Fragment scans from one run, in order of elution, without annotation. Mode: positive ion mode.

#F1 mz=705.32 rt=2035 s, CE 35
581.35 100
567.26 78
421.12 33
580.71 25
687.27 21
555.24 16
566.45 10
431.26 8
445.35 7
686.53 6
582.32 4
297.20 4

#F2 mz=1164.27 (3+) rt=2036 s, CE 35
1505.49 100
1506.96 64
1506.24 62
1504.52 29
1462.09 25
1496.87 23
1237.49 20
1562.73 20
1130.46 16
1151.78 15
1563.68 15
1238.34 14
463.08 14
1094.69 13
1131.33 12
1037.29 12
1295.07 10
1403.89 10
1017.33 10
1461.02 10
1360.29 9
1607.50 9
943.41 8
1404.65 8
1152.77 8
1038.24 8
1497.97 8
1180.77 8

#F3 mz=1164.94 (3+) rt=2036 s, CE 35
1505.75 100
1506.37 92
1152.36 59
1505.15 40
1461.95 38
1562.96 34
1497.29 33
1094.66 24
1403.87 23
1237.52 22
1131.22 20
1496.57 17
1130.22 16
1180.67 14
1238.32 14
1606.96 12
1453.05 11
1146.36 11
1017.27 10
1037.62 10
1294.70 10
463.12 9
1417.08 9
1295.36 8
987.85 7
1359.53 7
943.42 7
480.80 7

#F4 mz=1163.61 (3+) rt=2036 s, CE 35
1495.98 100
1145.31 53
1145.94 34
1237.03 31
1130.52 31
1151.18 29
1358.23 27
1505.56 24
1035.78 22
1127.56 22
1460.66 21
1065.47 19
1033.44 17
1504.84 17
1152.14 15
1552.54 14
1293.19 14
1359.45 12
1496.83 12
709.19 12
997.69 11
348.29 11
631.09 11
684.87 11
1142.86 10
1606.41 10
1100.56 10
1600.05 10

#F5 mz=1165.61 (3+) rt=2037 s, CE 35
1506.85 100
1153.02 54
1497.52 38
1498.44 26
1462.79 19
1506.00 17
1563.85 15
1131.15 15
1137.55 14
1404.59 14
1453.63 13
1238.08 12
1095.11 10
462.86 10
1295.70 9
944.16 9
1181.43 8
987.61 7
1238.97 7
1507.98 6
1454.23 6
1131.86 5
1180.63 5
1554.34 5
1038.89 5
1606.99 5
988.61 5
1095.89 4

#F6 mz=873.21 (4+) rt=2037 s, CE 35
1004.07 100
943.56 74
942.82 51
907.45 51
725.50 50
987.32 47
906.69 47
794.40 46
1037.67 45
1042.08 41
1036.83 36
821.03 35
750.35 31
724.85 22
1020.82 22
700.37 21
793.75 20
803.33 20
1003.16 19
749.52 18
1094.67 18
829.63 18
833.63 17
830.39 17
1012.39 17
908.24 16
696.15 14
481.11 14

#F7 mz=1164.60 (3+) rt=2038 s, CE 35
1506.01 100
1504.97 63
1506.97 53
1130.84 22
1562.98 21
1461.58 18
1151.45 16
1238.04 16
1152.33 15
1462.39 14
463.12 12
1497.31 12
1403.68 11
1496.54 11
1094.89 11
1561.91 11
1037.46 9
1294.91 9
1180.25 9
1094.28 9
1303.21 8
1129.80 8
1131.77 8
1404.38 8
1038.26 8
1181.36 7
1237.11 7
1402.81 7

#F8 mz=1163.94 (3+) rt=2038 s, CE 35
1151.67 100
1505.16 91
1496.22 61
1504.44 41
1495.61 31
1561.97 29
1145.69 29
1130.56 24
1552.81 20
1452.29 20
1065.34 19
1237.02 18
1152.39 18
1136.63 18
1461.24 15
1403.25 14
1237.76 13
1553.74 13
1506.11 12
1094.80 11
1129.57 9
1293.73 9
1605.92 9
1230.35 8
1037.10 8
1302.62 8
1496.99 8
1143.03 8

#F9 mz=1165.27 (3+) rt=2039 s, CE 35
1506.10 100
1506.95 42
1152.58 39
1462.03 19
1497.68 17
1496.86 17
1238.33 16
1563.33 12
1505.27 11
1130.65 10
1463.02 10
1237.53 10
1404.48 9
1095.24 9
1131.49 9
1094.48 9
1607.40 8
463.06 8
1295.33 7
1038.24 7
987.43 7
1564.02 7
1403.70 7
1360.42 7
1146.53 7
1562.62 6
1137.16 6
1180.41 5

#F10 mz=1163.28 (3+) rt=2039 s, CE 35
1145.57 100
1144.89 40
1015.37 19
1151.43 16
1033.28 12
1402.15 11
1127.61 10
1129.07 8
1016.08 8
479.36 6
1237.54 6
1179.71 5
987.54 5
1495.45 5
971.79 5
1597.79 5
601.08 5
969.56 5
923.54 5
1417.05 4
1093.69 4
1115.97 4
979.37 4

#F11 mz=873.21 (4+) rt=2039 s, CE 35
1037.20 100
906.91 76
943.06 74
1004.18 72
1003.55 59
986.92 53
725.22 51
943.82 49
821.07 46
1041.73 44
794.41 43
987.69 41
907.60 39
699.94 36
793.59 32
830.27 29
581.92 28
833.19 28
643.32 26
803.41 26
776.16 25
1020.85 25
750.37 25
942.33 24
1071.32 23
802.45 22
749.74 21
1038.16 21

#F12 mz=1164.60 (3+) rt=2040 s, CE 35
1506.53 100
1505.61 92
1504.66 29
1152.30 24
1130.91 20
1497.18 18
1462.44 17
1507.63 16
1404.50 15
1403.43 15
1461.48 15
1237.72 14
1238.48 12
1095.31 12
1562.86 12
1562.11 11
1563.58 11
1151.27 11
1094.47 11
1037.89 11
987.58 10
463.10 10
1496.02 10
1236.78 10
1606.56 9
1360.12 8
1460.72 8
1181.07 7

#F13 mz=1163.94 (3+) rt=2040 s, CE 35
1496.50 100
1505.42 96
1145.59 63
1504.57 62
1151.36 56
1495.45 42
1152.09 35
1503.68 27
1562.57 26
1237.10 24
1461.24 24
1142.67 21
1036.91 18
1402.45 17
1180.22 17
1452.32 15
1130.85 15
1460.37 14
1403.50 14
1553.35 12
987.08 12
463.03 12
1506.25 11
1129.92 10
1093.75 9
1404.33 9
1561.34 9
1238.37 9

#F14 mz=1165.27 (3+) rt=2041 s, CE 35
1506.11 100
1152.60 34
1506.92 34
1497.39 33
1462.28 19
1563.30 15
1131.05 15
1404.41 12
1094.83 12
1238.40 12
1295.03 9
1181.13 8
1607.33 8
1505.30 7
1037.45 7
1146.58 6
987.65 6
1496.58 6
1038.23 6
1237.53 6
1564.05 5
943.82 5
463.19 5
1017.36 5
1130.25 5
1360.48 5
1180.37 4
1137.26 4

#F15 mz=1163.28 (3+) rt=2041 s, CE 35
1144.98 100
1145.67 85
1504.35 44
1091.56 43
1014.58 41
1033.85 20
984.79 20
997.69 19
1505.15 18
1136.42 17
1101.52 16
936.30 16
942.67 15
851.73 14
886.38 14
1142.47 12
627.24 12
1137.95 12
987.56 12
1065.04 12
1117.65 11
959.99 11
605.81 11
1119.03 10
1293.62 10
1092.50 9
1413.33 9
1114.83 8

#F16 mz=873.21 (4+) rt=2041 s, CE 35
1003.74 100
942.79 90
986.86 72
1037.24 60
906.83 60
943.61 56
794.00 55
750.17 49
724.86 40
803.24 37
820.84 36
907.67 34
1036.38 34
1041.55 32
987.77 26
1093.68 25
699.72 24
829.65 24
1011.61 23
905.91 21
581.59 21
830.35 20
749.46 20
725.58 20
775.95 20
1040.73 19
1002.86 19
1020.75 17

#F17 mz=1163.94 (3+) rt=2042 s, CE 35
1505.49 100
1506.71 87
1461.44 18
1563.06 16
1496.77 16
1131.26 14
1152.03 13
1237.84 13
1037.75 12
1094.16 11
1095.23 11
1497.63 10
1504.16 10
987.67 9
1462.31 9
1404.41 8
1180.47 8
1607.49 8
1130.34 7
1462.98 7
1303.35 7
1562.07 7
1017.30 7
1295.42 6
1152.93 6
463.10 6
1563.97 6
1146.14 6

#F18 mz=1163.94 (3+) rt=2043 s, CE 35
1505.14 100
1496.37 57
1151.42 42
1504.16 41
1505.86 39
1130.39 25
1146.02 22
1495.37 21
1461.07 19
1145.23 19
1236.54 18
1451.78 17
1294.20 16
1562.35 15
1152.21 15
1452.76 14
1403.33 14
1093.39 14
1065.01 14
1237.60 13
1094.42 12
1036.82 10
1129.26 10
987.84 10
1179.84 9
1507.15 9
1136.01 9
1562.98 8

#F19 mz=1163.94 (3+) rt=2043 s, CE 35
1506.44 100
1505.63 34
1152.55 33
1496.96 20
1462.04 19
1563.06 15
1497.91 15
1131.29 14
1404.30 13
1238.39 11
1037.80 11
1237.64 10
1294.90 9
1094.40 9
1563.81 8
1095.06 8
1606.84 7
1146.58 6
1507.73 6
1360.55 5
1403.55 5
1181.00 5
463.13 5
1137.46 5
1462.84 5
1018.33 5
1130.58 4

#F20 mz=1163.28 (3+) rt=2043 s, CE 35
1145.46 100
1150.60 12
1015.55 12
942.83 11
823.61 10
1596.78 8
1495.21 8
998.51 7
833.46 7
1117.72 6
1057.06 6
701.49 6
1093.21 6
1101.53 6
1117.06 5
519.67 5
1301.24 5
1033.53 5
1503.90 5
1132.75 5
835.42 4
1064.69 4
997.49 4
1486.06 4
1146.36 4
1119.16 4
977.64 4

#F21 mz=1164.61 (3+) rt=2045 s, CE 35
1505.57 100
1506.31 62
1507.12 60
1403.86 26
1461.83 23
1237.89 20
1504.71 20
1151.75 19
1094.44 18
1131.25 17
1496.91 17
1563.08 15
1152.67 14
1180.50 14
463.01 13
1462.74 12
1504.08 12
1095.27 12
1460.78 11
1236.90 11
1497.65 11
1303.08 11
1129.97 10
1294.99 9
943.95 9
1404.91 9
1146.85 8
1607.38 8

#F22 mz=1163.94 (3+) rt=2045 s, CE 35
1505.00 100
1496.36 42
1151.87 41
1461.06 24
1505.85 21
1145.67 17
1553.23 14
1503.79 13
1451.94 13
1237.65 12
1562.35 12
1151.23 11
1135.96 11
1236.58 11
1561.58 10
1036.96 10
1093.40 10
1495.50 9
1293.58 9
1094.29 9
1129.80 9
1180.10 8
1294.76 7
1403.97 7
1130.61 6
1065.31 6
1507.06 6
463.10 6

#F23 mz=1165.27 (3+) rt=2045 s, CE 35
1506.31 100
1152.52 29
1563.37 14
1497.11 14
1462.21 13
1094.54 11
1238.42 10
1505.28 9
1404.22 9
1497.73 8
1131.42 7
1180.82 7
1146.64 7
1130.62 7
1295.15 6
1037.86 6
463.01 6
1607.34 5
1095.57 4

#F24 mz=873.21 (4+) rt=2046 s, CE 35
1003.99 100
1037.41 74
942.84 70
907.32 64
943.67 62
987.75 44
725.66 42
793.88 37
699.91 31
803.09 30
906.38 30
1042.38 27
750.09 27
1020.78 27
986.81 26
1071.36 26
724.63 26
794.61 25
582.22 25
830.22 23
833.46 23
776.50 22
821.09 22
829.37 21
709.04 20
1129.93 20
1041.77 20
1012.13 19

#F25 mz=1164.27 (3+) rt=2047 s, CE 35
1505.36 100
1506.53 89
1496.59 20
1237.51 18
1462.41 15
1461.59 14
1152.56 14
1403.86 14
1130.28 14
1131.25 14
1094.63 12
1180.61 12
1151.78 11
1503.92 11
1303.32 10
1562.86 9
1037.32 9
1460.64 9
1238.41 9
1563.60 9
987.64 9
463.07 9
1562.04 9
1146.23 8
1095.39 8
1017.29 7
1294.74 7
1093.79 7

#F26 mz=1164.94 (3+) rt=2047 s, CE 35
1506.02 100
1152.24 27
1505.15 20
1237.94 12
1562.69 12
1461.54 12
1462.25 11
1496.81 11
1094.86 10
1497.44 10
1607.12 8
1403.55 8
1131.25 8
1130.57 7
987.56 6
463.08 6
1037.48 6
1294.38 5
1146.37 5
1563.35 5
1137.02 5
943.60 4
1404.31 4
1093.89 4
1295.15 4
1496.09 4

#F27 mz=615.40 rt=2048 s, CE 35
523.36 100
597.39 24
286.21 24
377.21 9
221.27 9
285.24 6
439.34 5

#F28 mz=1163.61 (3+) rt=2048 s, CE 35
1504.39 100
1495.44 45
1151.52 43
1496.37 32
1505.39 21
1236.41 19
1452.18 16
1145.79 16
1145.17 16
1503.61 16
1093.97 15
1561.43 13
1553.44 11
1294.04 11
1217.26 10
1033.53 10
1303.32 10
1092.95 10
1129.45 10
1036.72 9
1179.72 9
1402.87 8
1460.81 8
986.44 7
1502.53 7
1229.19 7
1178.68 7
1015.58 7

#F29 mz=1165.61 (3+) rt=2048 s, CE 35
1506.87 100
1497.93 31
1505.99 26
1153.08 25
1497.11 16
1462.57 13
1404.80 13
1131.36 12
1238.42 11
1563.59 10
1453.67 7
1094.84 7
1037.67 7
1295.85 7
462.98 7
1095.75 6
1237.66 6
1463.20 6
1607.90 6
1508.22 6
1295.02 5
1239.24 5
1130.36 5
1564.35 5
943.65 4

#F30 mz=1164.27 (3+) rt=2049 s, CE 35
1505.70 100
1506.68 82
1504.62 28
1152.40 21
1563.24 20
1238.06 17
1037.65 15
1462.51 15
1497.41 15
1130.93 13
1461.81 13
1403.61 11
1460.93 11
1404.61 10
1562.38 10
1496.07 10
1094.50 10
1095.26 9
463.03 9
1237.05 9
1503.48 8
987.86 8
1130.03 8
1294.57 8
1017.41 8
1181.24 8
1496.80 7
1151.27 7

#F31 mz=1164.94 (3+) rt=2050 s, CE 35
1505.62 100
1506.38 67
1152.28 52
1496.92 37
1461.53 18
1237.58 18
1562.64 17
1403.87 17
1130.69 16
1094.83 15
1037.34 11
1563.38 10
1462.20 10
1238.37 10
463.13 10
1295.14 9
1294.29 9
1496.08 8
1360.02 7
1094.02 7
1017.19 7
1136.90 7
1180.84 6
1146.12 6
1497.76 6
1606.66 6
1452.57 6
1504.76 5

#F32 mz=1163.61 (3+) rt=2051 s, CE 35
1504.55 100
1495.19 29
1503.59 25
1150.87 21
1505.72 21
1459.96 18
1496.06 17
1092.77 16
1402.13 13
1236.66 13
1145.24 12
1144.55 12
1094.00 11
1561.34 10
1451.86 10
1151.80 10
1552.93 9
1562.29 9
1292.46 9
1403.19 8
1460.72 8
1129.31 8
1180.11 8
1017.41 7
1560.70 7
1293.47 7
1015.59 7
1135.89 6

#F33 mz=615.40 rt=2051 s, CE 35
524.38 100
598.30 39
523.52 31
286.10 21
287.27 17
378.26 16
377.33 8
221.15 7
580.41 7
588.25 6
506.32 5
222.24 4
408.28 4
390.29 4

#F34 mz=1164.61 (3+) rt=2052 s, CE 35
1505.47 100
1507.00 42
1506.36 36
1563.50 17
1094.65 17
1238.02 16
1496.99 15
1562.53 14
1152.16 14
1461.46 12
1504.02 12
1403.99 12
1130.89 12
1037.77 11
1462.16 10
987.70 9
1180.67 9
1151.27 9
1236.96 9
1462.99 9
1496.09 8
463.15 8
1294.79 7
943.47 7
1017.38 6
1460.37 6
1129.90 6
1131.91 6

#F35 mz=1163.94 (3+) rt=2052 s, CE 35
1505.10 100
1504.09 66
1151.23 40
1561.90 24
1151.98 23
1496.30 19
1236.44 18
1037.07 15
1403.15 15
1506.01 14
1495.64 12
1461.33 11
1129.88 11
1605.41 10
1094.10 10
1460.61 9
1303.42 8
1093.35 8
1497.02 8
1294.15 8
1179.91 7
1237.19 7
1359.14 7
1358.29 7
1459.96 7
1145.11 7
986.82 6
1145.89 6

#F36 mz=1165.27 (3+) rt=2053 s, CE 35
1506.22 100
1152.42 22
1462.02 16
1404.16 11
1094.86 10
1131.21 10
1238.26 8
1563.42 8
1497.27 8
1496.57 7
1294.79 7
463.01 6
1038.23 6
1130.45 6
1562.70 5
1237.48 5
1462.78 5
1498.03 5
1507.87 4
987.56 4
1037.38 4
1137.12 4

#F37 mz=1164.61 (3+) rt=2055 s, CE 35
1506.45 100
1505.12 70
1505.75 45
1462.10 34
1507.48 21
1237.94 21
1496.72 18
1094.52 18
1152.09 16
1294.86 15
1497.65 15
1563.14 14
1130.92 14
1153.04 12
1606.94 11
1146.61 11
1403.56 10
1095.49 10
1037.44 9
1504.08 9
463.06 9
1236.94 9
987.64 9
1017.31 9
1131.75 8
1562.26 8
1563.98 7
1404.21 7

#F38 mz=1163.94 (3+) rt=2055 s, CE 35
1504.98 100
1504.07 85
1151.33 59
1495.94 36
1460.47 26
1561.35 18
1562.09 17
1093.45 16
1505.86 16
1036.41 15
1495.05 15
1235.96 13
1236.81 13
1129.52 13
1179.98 12
463.06 12
1461.47 11
1179.15 11
1293.59 11
1605.91 10
1152.12 9
1142.94 9
1403.58 9
1402.46 9
1105.09 9
1136.04 8
1145.42 8
1605.16 8

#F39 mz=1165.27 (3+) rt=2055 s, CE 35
1506.42 100
1152.61 37
1505.49 29
1497.55 23
1563.40 18
1094.93 16
1462.07 16
1237.81 12
1131.26 12
1404.34 10
1507.56 9
943.84 9
1496.66 8
1130.36 7
1303.29 7
462.90 6
1607.30 6
1403.62 6
987.87 6
1294.90 6
1295.71 5
1037.23 5
1360.05 5
1562.78 5
1462.84 4
1238.79 4
1146.64 4

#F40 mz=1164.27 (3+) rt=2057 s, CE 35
1505.56 100
1506.57 97
1152.03 20
1504.75 20
1496.74 20
1094.40 20
1403.87 19
1462.19 14
1563.48 14
1130.18 12
1504.06 11
1461.57 11
1238.41 10
1131.07 10
1562.78 9
463.07 9
1037.19 9
987.35 9
1095.26 9
1561.93 9
1146.03 8
1460.68 8
1497.70 8
1237.75 8
1606.76 8
1237.07 8
1146.84 8
1303.28 7

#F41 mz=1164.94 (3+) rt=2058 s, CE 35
1505.67 100
1506.43 46
1152.37 27
1562.87 20
1461.62 20
1237.70 20
1497.28 18
1496.51 13
1130.54 13
1403.49 10
1094.32 10
1146.44 10
1606.85 9
1462.45 9
463.06 8
1037.73 8
1294.47 7
943.41 6
1017.21 6
1359.68 6
987.72 6
1131.43 6
1507.70 6
1180.65 5
1404.32 5
1303.03 5
1136.86 4
1563.84 4

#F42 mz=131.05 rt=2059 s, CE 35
84.96 100
110.08 4

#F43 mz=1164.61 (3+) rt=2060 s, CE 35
1505.18 100
1505.93 95
1562.40 29
1237.56 24
1151.95 23
1497.07 21
1496.16 20
1180.42 18
1037.28 17
1606.83 16
1130.76 16
1403.76 16
1461.08 15
1461.92 15
1094.73 14
1294.46 14
462.92 13
1093.95 11
1130.08 10
987.54 10
1017.33 9
1136.52 8
943.38 8
1152.86 6
1236.58 6
1402.97 6
1303.33 6
1452.72 6

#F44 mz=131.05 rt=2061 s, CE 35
84.95 100
113.09 4
110.05 4

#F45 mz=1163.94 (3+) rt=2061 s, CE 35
1505.05 100
1151.31 40
1504.25 29
1496.39 25
1293.94 23
1561.41 21
1130.05 18
1562.30 14
1461.08 13
1179.42 12
1237.10 12
1402.85 10
1036.45 9
1506.27 9
1231.24 9
1093.86 8
1145.82 7
1497.57 7
1517.48 6
1461.93 6
463.16 6
1130.85 6
1661.58 6
462.23 5
1403.94 5
1092.80 5
1495.37 5
1588.12 5

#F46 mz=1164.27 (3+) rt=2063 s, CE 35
1505.35 100
1151.68 43
1504.74 41
1402.95 27
1562.59 26
1461.07 25
1496.14 16
1236.62 14
1506.17 13
1606.37 12
1237.39 11
1180.55 11
1145.92 10
1094.18 10
986.83 10
1036.77 10
1129.96 9
1130.85 9
1605.65 8
481.18 8
1095.23 8
1452.17 8
1152.40 7
1404.02 7
1414.19 6
987.97 6
463.25 6
1416.56 6

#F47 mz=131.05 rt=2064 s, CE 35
84.97 100
109.99 5
113.07 4
84.17 4

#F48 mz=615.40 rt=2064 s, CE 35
523.44 100
597.29 89
579.49 18
286.30 16
221.22 15
285.37 13
377.30 12
389.42 11
598.30 8
534.21 8
359.14 6
315.26 6
407.38 6
507.40 5
480.73 5
467.41 5
453.10 5
505.27 5
487.51 5
233.16 5
571.67 5
311.32 4
337.29 4
569.34 4
587.40 4
249.17 4
325.10 4
606.14 4

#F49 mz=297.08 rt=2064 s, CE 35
281.07 100
279.09 10

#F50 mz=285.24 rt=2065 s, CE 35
129.91 100
267.16 39
268.11 32
212.08 31
266.22 22
203.15 18
269.15 12
211.42 10
239.16 9
213.14 8
243.22 7
131.10 7
249.12 7
225.16 7
257.29 6
241.15 5
227.13 5
285.42 5
242.23 5
99.07 5
223.05 4

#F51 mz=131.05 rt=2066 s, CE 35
85.01 100
110.04 5

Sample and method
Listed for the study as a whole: Physcomitrium patens, blank sample
MS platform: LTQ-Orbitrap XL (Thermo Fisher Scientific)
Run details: strain: Gransden; organism: Physcomitrium patens; treatment: 15N treatment
Project: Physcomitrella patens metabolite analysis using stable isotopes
